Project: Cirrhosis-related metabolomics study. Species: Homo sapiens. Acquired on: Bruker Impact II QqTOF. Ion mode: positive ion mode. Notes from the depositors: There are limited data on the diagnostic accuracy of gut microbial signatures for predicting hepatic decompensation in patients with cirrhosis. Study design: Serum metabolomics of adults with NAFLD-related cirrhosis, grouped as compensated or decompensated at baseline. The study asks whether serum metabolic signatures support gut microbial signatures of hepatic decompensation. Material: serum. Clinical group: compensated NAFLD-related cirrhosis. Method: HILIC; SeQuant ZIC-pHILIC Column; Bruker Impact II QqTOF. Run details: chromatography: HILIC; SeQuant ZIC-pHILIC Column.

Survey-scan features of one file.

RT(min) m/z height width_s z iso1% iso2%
5.83 708.424 1.1e3 15 - - -
5.83 570.299 9.9e2 12 - - -
5.83 536.292 7.1e2 29 - - -
5.88 103.116 1.2e3 91 - - -
5.88 125.076 1.1e3 52 - - -
5.88 930.591 6.5e2 18 - - -
5.92 650.450 6.5e2 20 - - -
5.92 536.384 4.3e2 20 - - -
5.92 496.648 4.2e2 15 - - -
5.97 482.367 2.3e3 76 - - -
5.97 159.053 9.6e2 32 - - -
5.97 584.357 7.5e2 30 - - -
5.97 178.076 6.9e2 20 - - -
5.97 574.371 5.3e2 17 - - -
5.97 699.456 5.1e2 20 - - -
6.02 626.364 1.9e3 23 1 36 -
6.02 632.409 1.5e3 17 - - -
6.02 633.414 1.1e3 17 - - -
6.02 584.350 1.0e3 32 - - -
6.02 560.317 9.8e2 35 - - -
6.02 79.079 9.1e2 61 - - -
6.02 199.089 8.0e2 36 - - -
6.02 509.389 6.2e2 20 - - -
6.02 585.286 6.2e2 17 - - -
6.02 977.683 5.8e2 29 - - -
6.02 910.559 5.6e2 17 - - -
6.07 299.146 2.4e3 17 - - -
6.07 615.384 1.4e3 17 - - -
6.07 602.357 1.2e3 33 - - -
6.07 435.259 7.1e2 66 - - -
6.12 614.393 1.1e3 15 - - -
6.12 137.051 8.5e2 23 - - -
6.12 452.290 7.4e2 15 - - -
6.12 496.248 7.3e2 17 - - -
6.12 685.439 5.7e2 17 - - -
6.17 90.059 2.0e3 22 - - -
6.17 602.363 1.0e3 33 - - -
6.17 197.073 1.0e3 13 - - -
6.17 428.286 9.0e2 33 - - -
6.17 609.408 7.3e2 17 - - -
